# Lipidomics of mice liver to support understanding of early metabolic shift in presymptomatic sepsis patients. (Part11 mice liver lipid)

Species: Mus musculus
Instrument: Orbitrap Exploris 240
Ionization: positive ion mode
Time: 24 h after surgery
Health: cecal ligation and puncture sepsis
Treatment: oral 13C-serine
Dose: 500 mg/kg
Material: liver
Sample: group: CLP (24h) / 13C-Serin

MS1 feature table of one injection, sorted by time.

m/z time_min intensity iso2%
705.497 13.77 7.4e5 -
817.193 13.77 7.0e5 -
1024.217 13.77 6.7e5 64
818.192 13.77 6.5e5 -
1023.218 13.77 6.2e5 -
728.499 13.77 4.1e5 -
1157.182 13.77 3.8e5 -
964.780 13.77 3.8e5 -
1305.973 13.77 3.6e5 -
724.535 13.77 3.4e5 -
1348.238 13.77 3.0e5 -
1403.302 13.77 2.9e5 -
664.457 13.78 1.7e6 -
224.128 13.78 4.3e5 -
682.487 13.78 3.1e5 -
1058.255 13.79 3.4e6 86
708.511 13.79 2.2e6 -
1114.321 13.79 7.6e5 -
1087.284 13.79 5.2e5 -
1223.330 13.79 4.3e5 99
1086.283 13.79 4.0e5 -
468.390 13.79 2.8e5 -
602.587 13.81 1.4e6 28
693.687 13.81 1.1e6 32
667.671 13.81 9.3e5 -
1222.329 13.81 3.1e5 -
594.582 13.82 3.2e6 26
642.580 13.82 3.0e6 27
616.564 13.82 2.5e6 22
576.571 13.82 1.2e6 -
577.575 13.82 9.2e5 -
774.601 13.82 8.0e5 -
868.679 13.82 4.2e5 -
658.553 13.82 4.0e5 -
1370.362 13.82 3.6e5 -
1218.256 13.83 1.5e6 -
1142.220 13.83 1.3e6 104
1108.398 13.83 8.7e5 79
1428.226 13.83 7.2e5 -
1371.164 13.83 7.1e5 86
